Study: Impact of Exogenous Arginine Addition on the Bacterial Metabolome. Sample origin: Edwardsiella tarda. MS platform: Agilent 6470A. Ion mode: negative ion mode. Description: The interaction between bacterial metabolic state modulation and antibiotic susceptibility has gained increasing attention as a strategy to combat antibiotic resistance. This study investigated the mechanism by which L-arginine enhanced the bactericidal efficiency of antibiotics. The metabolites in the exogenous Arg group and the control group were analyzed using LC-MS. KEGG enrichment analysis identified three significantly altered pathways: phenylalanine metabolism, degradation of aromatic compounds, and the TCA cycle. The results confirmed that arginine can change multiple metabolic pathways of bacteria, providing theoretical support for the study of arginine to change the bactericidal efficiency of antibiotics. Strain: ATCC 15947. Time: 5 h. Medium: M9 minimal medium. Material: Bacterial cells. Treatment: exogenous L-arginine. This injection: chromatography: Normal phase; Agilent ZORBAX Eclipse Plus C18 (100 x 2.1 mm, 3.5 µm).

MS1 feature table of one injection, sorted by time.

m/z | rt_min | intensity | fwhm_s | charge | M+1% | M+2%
233.860 | 1.32 | 4.0e5 | 3 | - | - | -
177.844 | 1.33 | 1.8e6 | 8 | - | - | -
118.925 | 1.33 | 1.5e6 | 8 | - | - | -
215.032 | 1.33 | 1.2e6 | 4 | - | - | -
251.822 | 1.33 | 9.5e5 | 11 | - | - | -
245.043 | 1.33 | 8.4e5 | 5 | - | - | -
299.826 | 1.33 | 7.8e5 | 13 | - | - | -
332.796 | 1.33 | 6.7e5 | 7 | - | - | -
116.951 | 1.33 | 6.0e5 | 37 | - | - | -
231.871 | 1.33 | 5.7e5 | 12 | - | - | -
346.801 | 1.33 | 4.7e5 | 11 | - | - | -
217.029 | 1.33 | 4.5e5 | 4 | - | - | -
241.757 | 1.33 | 4.4e5 | 4 | - | - | -
314.735 | 1.33 | 4.1e5 | 10 | - | - | -
179.055 | 1.33 | 4.0e5 | 5 | - | - | -
243.790 | 1.33 | 3.9e5 | 5 | - | - | -
280.824 | 1.33 | 3.8e5 | 11 | - | - | -
342.824 | 1.34 | 1.5e6 | 12 | - | - | -
225.061 | 1.34 | 8.8e5 | 5 | - | - | -
110.984 | 1.34 | 8.4e5 | 5 | - | - | -
181.071 | 1.34 | 5.8e5 | 5 | - | - | -
323.978 | 1.34 | 5.3e5 | 5 | - | - | -
301.824 | 1.34 | 4.4e5 | 12 | - | - | -
235.933 | 1.34 | 4.3e5 | 4 | - | - | -
127.869 | 1.35 | 1.1e6 | 11 | - | - | -
163.846 | 1.35 | 9.9e5 | 8 | - | - | -
141.911 | 1.35 | 8.6e5 | 29 | - | - | -
159.878 | 1.35 | 8.1e5 | 10 | - | - | -
119.946 | 1.35 | 6.8e5 | 6 | - | - | -
161.875 | 1.35 | 5.8e5 | 10 | - | - | -
161.856 | 1.35 | 5.5e5 | 11 | - | - | -
197.816 | 1.35 | 4.8e5 | 5 | - | - | -
122.893 | 1.36 | 2.8e6 | 11 | - | - | -
187.860 | 1.36 | 2.6e6 | 5 | - | - | -
203.844 | 1.36 | 2.4e6 | 8 | - | - | -
125.872 | 1.36 | 1.8e6 | 11 | - | - | -
222.829 | 1.36 | 1.6e6 | 5 | - | - | -
224.826 | 1.36 | 1.5e6 | 6 | - | - | -
189.857 | 1.36 | 1.5e6 | 7 | - | - | -
195.050 | 1.36 | 1.4e6 | 5 | - | - | -
161.849 | 1.36 | 1.3e6 | 8 | - | - | -
211.830 | 1.36 | 1.2e6 | 8 | - | - | -
193.035 | 1.36 | 1.0e6 | 5 | - | - | -
214.879 | 1.36 | 8.6e5 | 5 | - | - | -
124.890 | 1.36 | 8.6e5 | 11 | - | - | -
213.872 | 1.36 | 8.1e5 | 15 | - | - | -
206.839 | 1.36 | 6.8e5 | 8 | - | - | -
118.931 | 1.36 | 5.2e5 | 13 | - | - | -
344.821 | 1.36 | 5.0e5 | 12 | - | - | -
226.823 | 1.36 | 4.4e5 | 5 | - | - | -
187.873 | 1.37 | 2.1e6 | 16 | - | - | -
252.916 | 1.37 | 2.1e6 | 7 | - | - | -
224.921 | 1.37 | 1.3e6 | 7 | - | - | -
129.974 | 1.37 | 1.0e6 | 8 | - | - | -
243.899 | 1.37 | 8.2e5 | 4 | - | - | -
242.887 | 1.37 | 7.7e5 | 7 | - | - | -
135.029 | 1.37 | 7.7e5 | 43 | - | - | -
191.945 | 1.37 | 7.0e5 | 7 | - | - | -
208.836 | 1.37 | 6.2e5 | 8 | - | - | -
214.892 | 1.37 | 3.8e5 | 7 | - | - | -
197.889 | 1.38 | 8.3e5 | 8 | - | - | -
234.855 | 1.38 | 7.4e5 | 8 | - | - | -
287.746 | 1.39 | 9.8e5 | 5 | - | - | -
232.858 | 1.39 | 9.5e5 | 7 | - | - | -
289.743 | 1.39 | 8.8e5 | 5 | - | - | -
209.918 | 1.39 | 4.3e5 | 7 | - | - | -
196.842 | 1.40 | 2.7e6 | 7 | - | - | -
146.965 | 1.40 | 2.4e6 | 8 | - | - | -
198.839 | 1.40 | 1.9e6 | 7 | - | - | -
318.737 | 1.40 | 1.6e6 | 4 | - | - | -
228.798 | 1.40 | 1.1e6 | 6 | - | - | -
297.775 | 1.40 | 8.7e5 | 5 | - | - | -
116.932 | 1.40 | 8.1e5 | 10 | - | - | -
235.962 | 1.41 | 2.1e6 | 4 | - | - | -
380.713 | 1.41 | 1.1e6 | 4 | - | - | -
251.881 | 1.41 | 8.9e5 | 4 | - | - | -
253.878 | 1.41 | 8.2e5 | 4 | - | - | -
299.772 | 1.41 | 5.5e5 | 5 | - | - | -
283.938 | 1.41 | 4.4e5 | 4 | - | - | -
179.928 | 1.41 | 3.9e5 | 4 | - | - | -
303.949 | 1.41 | 3.8e5 | 4 | - | - | -
217.901 | 1.42 | 2.5e6 | 4 | - | - | -
213.016 | 1.42 | 1.7e6 | 5 | - | - | -
225.933 | 1.42 | 1.0e6 | 4 | - | - | -
189.956 | 1.42 | 7.0e5 | 5 | - | - | -
380.885 | 1.42 | 5.3e5 | 5 | - | - | -
219.898 | 1.42 | 3.9e5 | 4 | - | - | -
105.018 | 1.45 | 3.6e6 | 51 | - | - | -
118.931 | 1.45 | 4.8e5 | 4 | - | - | -
204.966 | 1.47 | 2.3e6 | 5 | - | - | -
269.913 | 1.47 | 1.9e6 | 5 | - | - | -
164.904 | 1.47 | 1.7e6 | 4 | - | - | -
132.966 | 1.47 | 1.4e6 | 5 | - | - | -
176.933 | 1.47 | 1.3e6 | 5 | - | - | -
204.943 | 1.47 | 1.2e6 | 3 | - | - | -
365.861 | 1.47 | 1.0e6 | 6 | - | - | -
211.899 | 1.47 | 7.9e5 | 5 | - | - | -
287.919 | 1.47 | 7.9e5 | 5 | - | - | -
234.977 | 1.47 | 6.7e5 | 3 | - | - | -
259.884 | 1.47 | 5.9e5 | 4 | - | - | -
166.901 | 1.47 | 5.6e5 | 4 | - | - | -
166.904 | 1.47 | 5.5e5 | 4 | - | - | -
134.963 | 1.47 | 5.4e5 | 4 | - | - | -
178.928 | 1.47 | 5.2e5 | 5 | - | - | -
404.845 | 1.47 | 4.6e5 | 8 | - | - | -
206.944 | 1.47 | 4.6e5 | 2 | - | - | -
159.985 | 1.47 | 4.5e5 | 4 | - | - | -
351.867 | 1.47 | 4.0e5 | 3 | - | - | -
173.006 | 1.48 | 2.7e6 | 3 | - | - | -
201.870 | 1.48 | 2.4e6 | 4 | - | - | -
209.902 | 1.48 | 2.4e6 | 4 | - | - | -
215.936 | 1.48 | 2.0e6 | 4 | - | - | -
157.930 | 1.48 | 2.0e6 | 4 | - | - | -
336.858 | 1.48 | 1.8e6 | 6 | - | - | -
245.855 | 1.48 | 1.3e6 | 4 | 1 | 12 | -
217.935 | 1.48 | 8.5e5 | 4 | - | - | -
367.861 | 1.48 | 7.1e5 | 5 | - | - | -
349.867 | 1.48 | 6.7e5 | 4 | - | - | -
175.940 | 1.48 | 6.6e5 | 5 | - | - | -
394.863 | 1.48 | 6.2e5 | 3 | - | - | -
214.926 | 1.48 | 6.0e5 | 5 | - | - | -
320.863 | 1.48 | 5.0e5 | 5 | - | - | -
190.977 | 1.48 | 4.6e5 | 9 | - | - | -
271.923 | 1.48 | 4.4e5 | 2 | - | - | -
332.864 | 1.48 | 4.2e5 | 4 | - | - | -
201.940 | 1.48 | 4.1e5 | 4 | - | - | -
220.939 | 1.48 | 4.1e5 | 5 | - | - | -
233.930 | 1.50 | 2.9e6 | 152 | - | - | -
542.069 | 1.50 | 7.4e5 | 7 | - | - | -
118.931 | 1.51 | 4.9e5 | 5 | - | - | -
130.943 | 1.53 | 1.7e6 | 19 | - | - | -
183.912 | 1.54 | 1.0e6 | 235 | - | - | -
181.896 | 1.54 | 6.5e5 | 213 | - | - | -
174.886 | 1.55 | 5.5e5 | 17 | - | - | -
211.917 | 1.56 | 5.7e5 | 16 | - | - | -
240.910 | 1.57 | 5.2e5 | 24 | - | - | -
118.925 | 1.58 | 2.0e6 | 178 | - | - | -
114.933 | 1.59 | 3.5e6 | 221 | - | - | -
155.864 | 1.60 | 4.3e5 | 24 | - | - | -
153.867 | 1.61 | 7.2e5 | 28 | - | - | -
233.855 | 1.62 | 3.8e5 | 67 | - | - | -
116.952 | 1.63 | 7.4e5 | 27 | - | - | -
174.925 | 1.63 | 6.1e5 | 13 | - | - | -
150.041 | 1.63 | 4.8e5 | 7 | - | - | -
163.896 | 1.64 | 3.0e6 | 15 | - | - | -
257.913 | 1.64 | 1.7e6 | 239 | - | - | -
187.873 | 1.64 | 1.4e6 | 13 | - | - | -
136.890 | 1.64 | 1.2e6 | 17 | - | - | -
189.869 | 1.64 | 1.1e6 | 13 | - | - | -
145.930 | 1.64 | 1.1e6 | 143 | 1 | 11 | 18
304.947 | 1.64 | 1.0e6 | 8 | - | - | -
116.950 | 1.64 | 8.4e5 | 17 | - | - | -
262.851 | 1.64 | 5.3e5 | 83 | - | - | -
129.935 | 1.64 | 4.9e5 | 11 | - | - | -
135.893 | 1.64 | 4.4e5 | 24 | - | - | -
132.922 | 1.65 | 2.6e6 | 21 | - | - | -
100.932 | 1.65 | 2.2e6 | 19 | - | - | -
165.893 | 1.65 | 9.6e5 | 21 | - | - | -
311.833 | 1.65 | 6.7e5 | 104 | - | - | -
195.029 | 1.66 | 6.4e5 | 14 | - | - | -
113.925 | 1.66 | 5.6e5 | 18 | - | - | -
117.918 | 1.67 | 3.8e5 | 18 | - | - | -
116.920 | 1.68 | 1.5e6 | 18 | - | - | -
145.922 | 1.68 | 6.6e5 | 11 | - | - | -
112.628 | 1.74 | 1.1e6 | 4 | - | - | -
378.778 | 1.74 | 6.0e5 | 46 | - | - | -
267.886 | 1.74 | 5.5e5 | 9 | - | - | -
210.883 | 1.75 | 1.0e6 | 10 | - | - | -
212.881 | 1.75 | 7.0e5 | 9 | - | - | -
328.903 | 1.75 | 4.6e5 | 14 | - | - | -
197.962 | 1.76 | 1.3e6 | 8 | - | - | -
425.908 | 1.76 | 1.1e6 | 4 | - | - | -
367.906 | 1.76 | 9.9e5 | 8 | - | - | -
238.857 | 1.76 | 6.8e5 | 11 | - | - | -
339.911 | 1.76 | 5.2e5 | 8 | - | - | -
288.953 | 1.76 | 4.3e5 | 6 | - | - | -
158.990 | 1.77 | 2.6e6 | 8 | - | - | -
429.858 | 1.77 | 2.5e6 | 5 | 1 | 12 | 29
362.940 | 1.77 | 5.8e5 | 3 | - | - | -
316.947 | 1.77 | 4.9e5 | 8 | - | - | -
355.837 | 1.77 | 4.2e5 | 7 | - | - | -
247.923 | 1.77 | 4.1e5 | 14 | - | - | -
170.943 | 1.77 | 4.1e5 | 8 | - | - | -
275.918 | 1.78 | 3.0e6 | 10 | - | - | -
112.626 | 1.78 | 2.8e6 | 2 | - | - | -
384.935 | 1.78 | 2.7e6 | 5 | 1 | 8 | -
353.840 | 1.78 | 2.6e6 | 8 | - | - | -
303.913 | 1.78 | 2.3e6 | 17 | - | - | -
394.889 | 1.78 | 2.3e6 | 4 | - | - | -
382.939 | 1.78 | 1.9e6 | 6 | - | - | -
361.871 | 1.78 | 1.8e6 | 6 | - | - | -
343.905 | 1.78 | 1.7e6 | 7 | - | - | -
396.890 | 1.78 | 1.7e6 | 5 | - | - | -
154.973 | 1.78 | 1.4e6 | 7 | - | - | -
335.873 | 1.78 | 1.3e6 | 6 | - | - | -
507.874 | 1.78 | 1.3e6 | 4 | - | - | -
316.874 | 1.78 | 1.1e6 | 5 | - | - | -
530.864 | 1.78 | 8.5e5 | 4 | - | - | -
347.892 | 1.78 | 7.6e5 | 6 | - | - | -
398.885 | 1.78 | 6.2e5 | 5 | - | - | -
363.868 | 1.78 | 6.2e5 | 5 | - | - | -
291.883 | 1.78 | 5.0e5 | 95 | - | - | -
575.863 | 1.78 | 4.7e5 | 3 | - | - | -
409.897 | 1.78 | 4.1e5 | 4 | - | - | -
489.870 | 1.78 | 4.0e5 | 4 | - | - | -
439.887 | 1.79 | 1.8e6 | 4 | - | - | -
116.931 | 1.79 | 1.5e6 | 4 | - | - | -
420.840 | 1.79 | 1.5e6 | 71 | - | - | -
235.932 | 1.79 | 1.3e6 | 2 | - | - | -
371.900 | 1.79 | 1.1e6 | 12 | - | - | -
520.909 | 1.79 | 1.0e6 | 5 | - | - | -
329.838 | 1.79 | 8.5e5 | 78 | - | - | -
207.935 | 1.79 | 7.9e5 | 4 | - | - | -
424.817 | 1.79 | 6.6e5 | 69 | - | - | -
407.898 | 1.79 | 6.5e5 | 5 | - | - | -
378.918 | 1.79 | 6.4e5 | 5 | - | - | -
314.952 | 1.79 | 5.2e5 | 8 | - | - | -
498.915 | 1.79 | 4.4e5 | 4 | - | - | -
213.910 | 1.79 | 4.4e5 | 7 | - | - | -
318.871 | 1.79 | 4.2e5 | 5 | - | - | -
478.921 | 1.79 | 3.9e5 | 3 | - | - | -
239.902 | 1.80 | 3.6e6 | 194 | - | - | -
293.884 | 1.80 | 1.1e6 | 10 | - | - | -
152.977 | 1.80 | 9.9e5 | 97 | - | - | -
326.903 | 1.80 | 8.7e5 | 9 | - | - | -
265.889 | 1.80 | 1.5e6 | 10 | - | - | -
257.857 | 1.80 | 1.4e6 | 13 | - | - | -
353.895 | 1.80 | 8.0e5 | 99 | - | - | -
259.855 | 1.82 | 6.2e5 | 42 | - | - | -
335.835 | 1.83 | 4.9e5 | 11 | - | - | -
283.855 | 1.83 | 3.4e6 | 12 | 1 | 5 | 60
213.918 | 1.83 | 2.0e6 | 12 | - | - | -
255.860 | 1.83 | 1.3e6 | 12 | - | - | -
299.918 | 1.83 | 7.4e5 | 58 | - | - | -
333.838 | 1.83 | 5.8e5 | 13 | - | - | -
124.893 | 1.83 | 4.7e5 | 101 | - | - | -
241.913 | 1.85 | 2.5e6 | 16 | - | - | -
287.849 | 1.85 | 4.0e5 | 11 | - | - | -
116.951 | 1.86 | 6.2e5 | 10 | - | - | -
231.884 | 1.87 | 3.1e6 | 17 | - | - | -
277.821 | 1.88 | 1.5e6 | 10 | - | - | -
241.882 | 1.88 | 5.1e5 | 91 | - | - | -
233.881 | 1.88 | 1.1e6 | 16 | - | - | -
208.931 | 1.88 | 4.0e5 | 50 | - | - | -
201.801 | 1.89 | 4.0e5 | 21 | - | - | -
112.996 | 1.90 | 1.0e6 | 12 | - | - | -
116.905 | 1.90 | 5.4e5 | 2 | - | - | -
113.005 | 1.94 | 2.1e6 | 3 | - | - | -
112.977 | 1.94 | 1.3e6 | 3 | - | - | -
195.810 | 1.95 | 3.1e6 | 25 | - | - | -
233.946 | 1.95 | 3.0e6 | 6 | 1 | 4 | -
199.804 | 1.95 | 1.8e6 | 28 | - | - | -
112.994 | 1.95 | 1.6e6 | 2 | - | - | -
188.948 | 1.95 | 9.5e5 | 6 | - | - | -
146.982 | 1.95 | 5.0e5 | 6 | - | - | -
223.917 | 1.95 | 4.2e5 | 6 | - | - | -
157.010 | 1.96 | 2.7e6 | 6 | - | - | -
218.981 | 1.96 | 7.7e5 | 6 | - | - | -
283.929 | 1.96 | 6.4e5 | 6 | - | - | -
116.904 | 1.96 | 6.3e5 | 4 | - | - | -
350.874 | 1.96 | 4.6e5 | 6 | - | - | -
301.934 | 1.97 | 4.1e5 | 7 | - | - | -
213.888 | 1.97 | 4.1e5 | 6 | - | - | -
113.007 | 1.99 | 3.3e6 | 7 | - | - | -
135.030 | 1.99 | 1.2e6 | 6 | - | - | -
116.951 | 1.99 | 6.1e5 | 8 | - | - | -
113.008 | 2.00 | 2.5e6 | 3 | 3 | 24 | -
112.977 | 2.00 | 1.4e6 | 4 | - | - | -
112.990 | 2.01 | 3.2e6 | 3 | - | - | -
112.963 | 2.01 | 3.1e6 | 5 | - | - | -
111.008 | 2.03 | 9.1e5 | 20 | - | - | -
113.023 | 2.04 | 1.8e6 | 13 | - | - | -
221.946 | 2.05 | 3.5e6 | 97 | 1 | 5 | -
157.013 | 2.05 | 7.6e5 | 11 | - | - | -
112.998 | 2.05 | 5.8e5 | 6 | - | - | -
112.016 | 2.05 | 4.5e5 | 8 | - | - | -
112.963 | 2.07 | 2.5e6 | 2 | - | - | -
116.904 | 2.07 | 6.9e5 | 14 | - | - | -
112.961 | 2.09 | 1.9e6 | 4 | - | - | -
191.019 | 2.09 | 1.2e6 | 8 | - | - | -
113.006 | 2.11 | 2.1e6 | 4 | - | - | -
116.921 | 2.15 | 1.0e6 | 2 | - | - | -
113.008 | 2.17 | 1.6e6 | 2 | 3 | 24 | -
265.048 | 2.22 | 2.4e6 | 7 | 1 | 10 | -
128.034 | 2.22 | 3.6e6 | 9 | 1 | 6 | -
155.864 | 2.22 | 5.5e5 | 173 | - | - | -
125.872 | 2.22 | 5.3e5 | 173 | - | - | -
112.992 | 2.23 | 8.6e5 | 13 | - | - | -
113.006 | 2.24 | 1.5e6 | 5 | - | - | -
153.867 | 2.25 | 9.1e5 | 171 | - | - | -
173.925 | 2.31 | 3.4e6 | 176 | - | - | -
112.998 | 2.37 | 6.6e5 | 10 | - | - | -
115.002 | 2.39 | 1.0e6 | 9 | - | - | -
112.963 | 2.39 | 9.6e5 | 9 | - | - | -
112.998 | 2.40 | 6.0e5 | 3 | - | - | -
174.925 | 2.44 | 4.2e5 | 171 | - | - | -
403.555 | 2.44 | 3.9e5 | 114 | 2 | 35 | -
112.989 | 2.46 | 1.2e6 | 1 | - | - | -
282.084 | 2.51 | 6.3e5 | 8 | - | - | -
116.920 | 2.57 | 1.3e6 | 10 | - | - | -
116.951 | 2.57 | 6.3e5 | 21 | - | - | -
189.869 | 2.59 | 7.3e5 | 164 | - | - | -
157.013 | 2.61 | 9.0e5 | 18 | - | - | -
261.941 | 2.64 | 3.9e5 | 8 | - | - | -
117.018 | 2.65 | 2.9e6 | 9 | 1 | 5 | -
116.903 | 2.67 | 5.6e5 | 6 | - | - | -
136.862 | 2.69 | 1.3e6 | 162 | - | - | -
116.920 | 2.70 | 1.3e6 | 6 | - | - | -
113.007 | 2.74 | 4.3e5 | 11 | - | - | -
179.840 | 2.76 | 4.2e5 | 171 | - | - | -
116.920 | 2.79 | 1.3e6 | 14 | - | - | -
134.864 | 2.80 | 3.2e6 | 162 | - | - | -
163.896 | 2.80 | 2.6e6 | 172 | - | - | -
167.034 | 2.80 | 4.6e5 | 8 | - | - | -
219.862 | 2.86 | 5.5e5 | 167 | - | - | -
187.873 | 2.90 | 9.9e5 | 164 | - | - | -
116.920 | 3.01 | 1.2e6 | 5 | - | - | -
116.905 | 3.01 | 4.7e5 | 3 | - | - | -
116.904 | 3.05 | 5.4e5 | 4 | - | - | -
116.950 | 3.08 | 5.4e5 | 4 | - | - | -
198.936 | 3.11 | 8.9e5 | 196 | - | - | -
112.988 | 3.12 | 1.3e6 | 2 | - | - | -
116.952 | 3.13 | 4.4e5 | 3 | - | - | -
116.920 | 3.22 | 1.2e6 | 25 | - | - | -
116.931 | 3.31 | 1.9e6 | 3 | 1 | 7 | -
216.048 | 3.32 | 6.5e5 | 7 | - | - | -
282.084 | 3.50 | 1.0e6 | 12 | 1 | 13 | -
267.073 | 3.50 | 7.3e5 | 16 | - | - | -
261.892 | 3.68 | 6.1e5 | 14 | - | - | -
281.950 | 3.68 | 4.4e5 | 12 | - | - | -
141.018 | 3.73 | 6.8e5 | 124 | - | - | -
116.951 | 3.73 | 4.7e5 | 8 | - | - | -
116.904 | 3.81 | 4.9e5 | 3 | - | - | -
102.018 | 3.87 | 4.2e5 | 13 | - | - | -
116.920 | 3.90 | 1.1e6 | 26 | - | - | -
267.848 | 3.91 | 8.5e5 | 164 | - | - | -
116.950 | 3.93 | 4.8e5 | 15 | - | - | -
140.985 | 3.95 | 9.4e5 | 211 | - | - | -
221.842 | 4.11 | 6.2e5 | 162 | - | - | -
219.845 | 4.15 | 9.3e5 | 162 | - | - | -
116.904 | 4.17 | 4.7e5 | 3 | - | - | -
259.816 | 4.21 | 5.5e5 | 149 | - | - | -
255.822 | 4.25 | 1.7e6 | 153 | - | - | -
257.819 | 4.25 | 1.6e6 | 150 | - | - | -
116.952 | 4.36 | 4.1e5 | 5 | - | - | -
135.029 | 4.40 | 9.1e5 | 92 | - | - | -
141.018 | 4.41 | 6.1e5 | 14 | - | - | -
116.904 | 4.49 | 4.3e5 | 14 | - | - | -
116.920 | 4.54 | 1.2e6 | 7 | - | - | -
165.893 | 4.54 | 8.8e5 | 170 | - | - | -
169.833 | 4.55 | 4.5e5 | 136 | - | - | -
265.851 | 4.56 | 1.2e6 | 163 | - | - | -
167.836 | 4.56 | 4.2e5 | 134 | - | - | -
116.933 | 4.57 | 4.3e5 | 43 | - | - | -
209.833 | 4.58 | 2.1e6 | 172 | - | - | -
162.838 | 4.61 | 1.1e6 | 171 | - | - | -
159.859 | 4.61 | 9.6e5 | 174 | - | - | -
160.841 | 4.61 | 1.2e6 | 169 | - | - | -
203.844 | 4.61 | 4.4e5 | 174 | - | - | -
157.862 | 4.62 | 1.7e6 | 173 | - | - | -
116.950 | 4.63 | 4.0e5 | 3 | - | - | -
112.998 | 4.65 | 8.5e5 | 181 | - | - | -
145.922 | 4.65 | 6.9e5 | 169 | - | - | -
136.890 | 4.66 | 1.0e6 | 167 | - | - | -
116.951 | 4.66 | 4.3e5 | 8 | - | - | -
135.893 | 4.67 | 3.9e5 | 168 | - | - | -
134.893 | 4.69 | 3.3e6 | 167 | - | - | -
706.281 | 4.72 | 4.8e5 | 8 | 1 | 36 | -
126.030 | 4.73 | 1.7e6 | 337 | 1 | 5 | -
113.925 | 4.73 | 5.7e5 | 169 | - | - | -
141.018 | 4.75 | 5.5e5 | 53 | - | - | -
374.631 | 4.75 | 3.8e5 | 5 | 2 | 34 | -
242.943 | 4.76 | 1.5e6 | 46 | - | - | -
104.953 | 4.76 | 6.2e5 | 74 | - | - | -
750.272 | 4.76 | 5.3e5 | 4 | 1 | 39 | -
316.947 | 4.76 | 3.8e5 | 18 | - | - | -
112.987 | 4.77 | 1.7e6 | 6 | - | - | -
146.965 | 4.77 | 6.1e5 | 68 | - | - | -
102.956 | 4.77 | 1.5e6 | 161 | - | - | -
129.974 | 4.78 | 6.1e5 | 13 | - | - | -
248.960 | 4.79 | 1.1e6 | 21 | - | - | -
310.931 | 4.79 | 4.4e5 | 24 | - | - | -
560.145 | 4.81 | 1.7e6 | 6 | 2 | 51 | -
817.731 | 4.81 | 1.3e6 | 5 | 2 | 57 | -
628.594 | 4.81 | 6.8e5 | 4 | 2 | 48 | -
438.565 | 4.81 | 5.6e5 | 6 | 2 | 38 | -
127.000 | 4.81 | 4.6e5 | 61 | - | - | -
1172.822 | 4.81 | 4.4e5 | 10 | - | - | -
450.079 | 4.82 | 1.4e6 | 4 | 2 | 31 | -
461.593 | 4.82 | 1.4e6 | 4 | 2 | 35 | -
736.704 | 4.82 | 1.2e6 | 5 | 2 | 59 | -
484.596 | 4.82 | 8.6e5 | 4 | 2 | 33 | -
458.077 | 4.82 | 8.2e5 | 5 | 2 | 30 | -
1010.269 | 4.82 | 6.3e5 | 6 | 2 | 87 | -
1091.294 | 4.82 | 4.4e5 | 11 | 2 | 95 | -
112.989 | 4.82 | 4.1e5 | 10 | - | - | -
1272.873 | 4.83 | 1.0e6 | 6 | 2 | 96 | -
929.242 | 4.83 | 8.4e5 | 6 | 2 | 75 | -
595.663 | 4.84 | 2.5e6 | 6 | 2 | 48 | -
501.587 | 4.84 | 1.1e6 | 5 | 2 | 42 | -
